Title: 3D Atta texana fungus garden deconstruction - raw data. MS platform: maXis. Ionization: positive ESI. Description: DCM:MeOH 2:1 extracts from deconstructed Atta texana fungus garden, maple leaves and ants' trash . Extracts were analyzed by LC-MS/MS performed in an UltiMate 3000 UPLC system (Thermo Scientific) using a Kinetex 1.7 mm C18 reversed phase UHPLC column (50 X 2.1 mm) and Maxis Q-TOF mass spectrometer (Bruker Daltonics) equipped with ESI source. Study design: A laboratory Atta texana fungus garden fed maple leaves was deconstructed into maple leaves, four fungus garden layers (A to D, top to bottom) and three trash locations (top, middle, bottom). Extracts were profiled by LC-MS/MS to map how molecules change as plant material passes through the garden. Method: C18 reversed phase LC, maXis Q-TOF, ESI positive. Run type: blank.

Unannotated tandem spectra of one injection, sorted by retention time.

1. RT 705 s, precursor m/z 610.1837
| m/z | rel. int. |
|---|---|
| 167.0546 | 34 |
| 221.0847 | 10 |
| 239.0923 | 58 |
| 240.0970 | 15 |
| 281.0503 | 16 |
| 285.0088 | 39 |
| 299.0620 | 59 |
| 300.0586 | 19 |
| 344.9796 | 11 |
| 355.0715 | 100 |
| 356.0722 | 41 |
| 357.0744 | 18 |
| 373.0816 | 13 |
| 418.9949 | 22 |

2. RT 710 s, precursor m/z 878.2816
| m/z | rel. int. |
|---|---|
| 181.0714 | 4 |
| 237.0791 | 100 |
| 238.0786 | 21 |
| 239.0770 | 12 |
| 311.0972 | 7 |

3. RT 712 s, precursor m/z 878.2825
| m/z | rel. int. |
|---|---|
| 181.0714 | 4 |
| 237.0793 | 100 |
| 238.0809 | 21 |
| 239.0778 | 11 |
| 311.0992 | 7 |

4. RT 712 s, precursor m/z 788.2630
| m/z | rel. int. |
|---|---|
| 181.0715 | 3 |
| 198.9767 | 5 |
| 225.0392 | 3 |
| 237.0796 | 100 |
| 238.0793 | 23 |
| 239.0777 | 10 |
| 311.0993 | 4 |

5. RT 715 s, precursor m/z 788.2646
| m/z | rel. int. |
|---|---|
| 198.9740 | 14 |
| 216.9773 | 4 |
| 225.0366 | 4 |
| 237.0804 | 100 |
| 238.0866 | 14 |
| 239.0749 | 6 |
| 240.0937 | 6 |
| 299.0578 | 5 |
| 311.0990 | 4 |
| 325.2104 | 7 |
| 338.2462 | 4 |
| 371.0977 | 3 |
| 575.5012 | 10 |
| 741.4445 | 6 |

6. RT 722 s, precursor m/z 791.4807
| m/z | rel. int. |
|---|---|
| 95.0867 | 7 |
| 109.1017 | 9 |
| 198.9758 | 100 |
| 205.2032 | 6 |
| 216.9785 | 13 |
| 257.2586 | 6 |
| 337.2742 | 7 |
| 437.2016 | 11 |
| 575.5016 | 24 |
| 576.5034 | 18 |
| 577.5112 | 9 |
| 787.6038 | 6 |
| 789.4570 | 8 |
| 791.4800 | 63 |

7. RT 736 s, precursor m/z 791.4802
| m/z | rel. int. |
|---|---|
| 146.9822 | 4 |
| 158.9667 | 4 |
| 176.9925 | 8 |
| 184.0709 | 10 |
| 195.0024 | 6 |
| 198.9737 | 100 |
| 216.9851 | 14 |
| 226.9510 | 9 |
| 325.2131 | 6 |
| 461.2026 | 4 |
| 511.2401 | 4 |
| 575.5089 | 6 |
| 789.4560 | 4 |
| 791.4808 | 80 |

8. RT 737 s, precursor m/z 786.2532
| m/z | rel. int. |
|---|---|
| 96.9208 | 7 |
| 117.0692 | 9 |
| 184.0734 | 100 |
| 195.0043 | 20 |
| 198.9761 | 19 |
| 210.9745 | 9 |
| 216.9277 | 7 |
| 216.9843 | 15 |
| 224.8589 | 7 |
| 237.0739 | 8 |
| 416.7297 | 12 |
| 593.5622 | 7 |
| 739.4250 | 7 |
| 742.4568 | 9 |

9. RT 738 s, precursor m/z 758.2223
| m/z | rel. int. |
|---|---|
| 167.0552 | 34 |
| 184.0736 | 74 |
| 225.0430 | 26 |
| 239.0958 | 38 |
| 240.0972 | 11 |
| 281.0503 | 12 |
| 299.0609 | 100 |
| 300.0610 | 19 |
| 301.0586 | 15 |
| 355.0688 | 25 |
| 359.0278 | 56 |
| 360.0284 | 11 |
| 415.0367 | 25 |
| 429.0861 | 19 |

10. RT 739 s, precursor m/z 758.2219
| m/z | rel. int. |
|---|---|
| 167.0549 | 38 |
| 184.0735 | 59 |
| 225.0433 | 28 |
| 239.0951 | 47 |
| 281.0491 | 13 |
| 299.0611 | 100 |
| 300.0618 | 31 |
| 344.9769 | 13 |
| 355.0681 | 31 |
| 359.0278 | 53 |
| 360.0294 | 18 |
| 415.0356 | 28 |
| 416.0383 | 13 |
| 429.0880 | 17 |

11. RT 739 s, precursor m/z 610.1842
| m/z | rel. int. |
|---|---|
| 167.0553 | 60 |
| 225.0435 | 22 |
| 239.0938 | 83 |
| 240.0995 | 14 |
| 281.0538 | 15 |
| 285.0094 | 50 |
| 286.0132 | 16 |
| 299.0621 | 81 |
| 300.0594 | 28 |
| 303.0221 | 20 |
| 355.0700 | 100 |
| 356.0702 | 37 |
| 357.0660 | 23 |
| 418.9968 | 26 |

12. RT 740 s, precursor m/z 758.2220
| m/z | rel. int. |
|---|---|
| 167.0554 | 39 |
| 184.0735 | 43 |
| 225.0430 | 28 |
| 239.0952 | 47 |
| 281.0513 | 13 |
| 299.0612 | 100 |
| 300.0617 | 32 |
| 355.0705 | 29 |
| 359.0278 | 53 |
| 360.0292 | 17 |
| 361.0280 | 13 |
| 415.0366 | 26 |
| 429.0894 | 22 |
| 503.1070 | 12 |

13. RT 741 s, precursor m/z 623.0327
| m/z | rel. int. |
|---|---|
| 289.9425 | 9 |
| 331.9536 | 14 |
| 333.9448 | 7 |
| 353.9567 | 8 |
| 393.9702 | 22 |
| 413.9737 | 17 |
| 415.9661 | 15 |
| 455.9876 | 22 |
| 475.9942 | 24 |
| 477.9903 | 35 |
| 540.0066 | 95 |
| 541.0062 | 10 |
| 558.0150 | 32 |
| 623.0316 | 100 |

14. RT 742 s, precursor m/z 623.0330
| m/z | rel. int. |
|---|---|
| 125.9939 | 5 |
| 331.9525 | 9 |
| 351.9580 | 11 |
| 393.9710 | 20 |
| 413.9764 | 12 |
| 415.9711 | 14 |
| 455.9868 | 18 |
| 457.9785 | 5 |
| 475.9919 | 18 |
| 477.9901 | 38 |
| 540.0062 | 100 |
| 541.0100 | 10 |
| 558.0210 | 22 |
| 623.0309 | 91 |

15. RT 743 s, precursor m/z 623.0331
| m/z | rel. int. |
|---|---|
| 331.9538 | 14 |
| 351.9609 | 9 |
| 373.9644 | 7 |
| 393.9714 | 20 |
| 395.9648 | 6 |
| 413.9752 | 18 |
| 415.9713 | 11 |
| 455.9870 | 19 |
| 475.9946 | 23 |
| 477.9890 | 36 |
| 540.0060 | 100 |
| 541.0085 | 8 |
| 558.0178 | 29 |
| 623.0316 | 74 |

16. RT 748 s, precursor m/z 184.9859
| m/z | rel. int. |
|---|---|
| 97.9695 | 26 |
| 98.9619 | 15 |
| 113.9646 | 28 |
| 116.9721 | 100 |
| 117.9801 | 13 |
| 118.9421 | 7 |
| 118.9674 | 34 |
| 119.9748 | 8 |
| 126.9678 | 12 |
| 127.9780 | 7 |
| 131.9758 | 28 |
| 136.9535 | 10 |
| 148.9630 | 5 |
| 159.9676 | 5 |

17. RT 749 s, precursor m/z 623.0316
| m/z | rel. int. |
|---|---|
| 289.9415 | 7 |
| 331.9534 | 13 |
| 351.9579 | 8 |
| 393.9702 | 25 |
| 413.9767 | 15 |
| 415.9727 | 13 |
| 455.9866 | 22 |
| 457.9806 | 7 |
| 475.9924 | 22 |
| 477.9893 | 38 |
| 540.0054 | 97 |
| 541.0099 | 12 |
| 558.0178 | 31 |
| 623.0317 | 100 |

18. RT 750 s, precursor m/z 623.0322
| m/z | rel. int. |
|---|---|
| 289.9445 | 5 |
| 331.9529 | 14 |
| 351.9615 | 7 |
| 393.9706 | 22 |
| 413.9777 | 14 |
| 415.9731 | 15 |
| 455.9868 | 21 |
| 457.9826 | 7 |
| 475.9925 | 21 |
| 477.9896 | 39 |
| 540.0049 | 100 |
| 541.0104 | 9 |
| 558.0157 | 32 |
| 623.0306 | 98 |

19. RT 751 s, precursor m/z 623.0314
| m/z | rel. int. |
|---|---|
| 289.9443 | 7 |
| 331.9540 | 11 |
| 351.9599 | 8 |
| 393.9707 | 19 |
| 413.9751 | 14 |
| 415.9727 | 13 |
| 455.9882 | 18 |
| 457.9847 | 6 |
| 475.9934 | 23 |
| 477.9903 | 41 |
| 540.0056 | 95 |
| 541.0095 | 12 |
| 558.0159 | 36 |
| 623.0317 | 100 |

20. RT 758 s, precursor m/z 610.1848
| m/z | rel. int. |
|---|---|
| 167.0554 | 43 |
| 225.0410 | 12 |
| 239.0939 | 81 |
| 241.0930 | 12 |
| 281.0500 | 14 |
| 285.0104 | 89 |
| 286.0125 | 16 |
| 299.0630 | 60 |
| 300.0618 | 12 |
| 344.9781 | 16 |
| 355.0693 | 100 |
| 356.0683 | 41 |
| 357.0669 | 20 |
| 418.9928 | 15 |

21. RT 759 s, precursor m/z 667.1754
| m/z | rel. int. |
|---|---|
| 167.0558 | 11 |
| 225.0400 | 11 |
| 226.0400 | 7 |
| 239.0943 | 11 |
| 285.0100 | 6 |
| 299.0623 | 7 |
| 341.0118 | 4 |
| 355.0748 | 6 |
| 359.0261 | 28 |
| 360.0296 | 6 |
| 540.0105 | 7 |
| 622.0272 | 100 |
| 623.0328 | 15 |
| 624.0322 | 5 |

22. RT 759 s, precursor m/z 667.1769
| m/z | rel. int. |
|---|---|
| 167.0556 | 22 |
| 225.0417 | 15 |
| 239.0956 | 11 |
| 285.0131 | 7 |
| 299.0623 | 8 |
| 341.0206 | 4 |
| 355.0685 | 10 |
| 359.0291 | 40 |
| 360.0312 | 7 |
| 361.0265 | 10 |
| 429.0936 | 6 |
| 540.0070 | 10 |
| 622.0275 | 100 |
| 623.0320 | 18 |

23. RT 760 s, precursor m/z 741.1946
| m/z | rel. int. |
|---|---|
| 167.0548 | 49 |
| 225.0411 | 25 |
| 239.0962 | 32 |
| 281.0505 | 10 |
| 285.0135 | 13 |
| 299.0626 | 100 |
| 300.0653 | 27 |
| 301.0616 | 12 |
| 344.9758 | 19 |
| 355.0695 | 13 |
| 359.0281 | 57 |
| 360.0318 | 18 |
| 415.0353 | 20 |
| 622.0273 | 9 |

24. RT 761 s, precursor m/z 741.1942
| m/z | rel. int. |
|---|---|
| 149.0452 | 12 |
| 167.0569 | 49 |
| 225.0421 | 27 |
| 239.0953 | 47 |
| 240.0948 | 9 |
| 281.0504 | 12 |
| 299.0624 | 100 |
| 300.0606 | 29 |
| 344.9807 | 16 |
| 355.0720 | 18 |
| 359.0290 | 43 |
| 360.0288 | 14 |
| 415.0386 | 21 |
| 429.0818 | 8 |

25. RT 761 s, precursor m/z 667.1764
| m/z | rel. int. |
|---|---|
| 167.0542 | 14 |
| 225.0445 | 12 |
| 239.0941 | 12 |
| 285.0136 | 8 |
| 286.0085 | 5 |
| 299.0632 | 10 |
| 341.0208 | 5 |
| 355.0685 | 5 |
| 359.0259 | 36 |
| 360.0250 | 8 |
| 361.0286 | 8 |
| 540.0096 | 7 |
| 622.0306 | 100 |
| 623.0326 | 15 |

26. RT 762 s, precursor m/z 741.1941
| m/z | rel. int. |
|---|---|
| 167.0566 | 59 |
| 168.0543 | 10 |
| 225.0425 | 29 |
| 239.0961 | 48 |
| 281.0504 | 15 |
| 285.0081 | 13 |
| 299.0613 | 100 |
| 300.0618 | 40 |
| 301.0612 | 15 |
| 344.9763 | 24 |
| 355.0671 | 14 |
| 359.0301 | 49 |
| 360.0305 | 19 |
| 415.0366 | 14 |

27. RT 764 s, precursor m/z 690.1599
| m/z | rel. int. |
|---|---|
| 167.0556 | 30 |
| 225.0405 | 51 |
| 227.0406 | 46 |
| 239.0945 | 68 |
| 356.0673 | 28 |
| 358.0672 | 32 |
| 359.0267 | 45 |
| 360.0290 | 44 |
| 361.0279 | 65 |
| 362.0214 | 31 |
| 431.0862 | 30 |
| 540.0054 | 30 |
| 602.0214 | 54 |
| 690.1574 | 100 |

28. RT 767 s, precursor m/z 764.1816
| m/z | rel. int. |
|---|---|
| 167.0567 | 71 |
| 169.0541 | 33 |
| 239.0963 | 48 |
| 241.0934 | 39 |
| 299.0630 | 88 |
| 300.0616 | 63 |
| 301.0618 | 73 |
| 359.0285 | 46 |
| 361.0249 | 55 |
| 677.9624 | 31 |
| 695.9716 | 34 |
| 721.9495 | 32 |
| 739.9637 | 33 |
| 764.1777 | 100 |

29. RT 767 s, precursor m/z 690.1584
| m/z | rel. int. |
|---|---|
| 167.0544 | 30 |
| 239.0943 | 22 |
| 240.1002 | 31 |
| 241.0916 | 18 |
| 356.0699 | 19 |
| 357.0670 | 27 |
| 358.0686 | 17 |
| 359.0260 | 46 |
| 360.0286 | 52 |
| 361.0243 | 30 |
| 431.0846 | 19 |
| 540.0032 | 42 |
| 602.0241 | 38 |
| 690.1573 | 100 |

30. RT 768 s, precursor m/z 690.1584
| m/z | rel. int. |
|---|---|
| 167.0561 | 36 |
| 225.0431 | 24 |
| 239.0956 | 41 |
| 240.0945 | 24 |
| 241.0923 | 44 |
| 359.0275 | 28 |
| 360.0320 | 51 |
| 361.0242 | 73 |
| 362.0260 | 34 |
| 431.0843 | 31 |
| 432.0876 | 38 |
| 540.0070 | 51 |
| 602.0220 | 67 |
| 690.1600 | 100 |
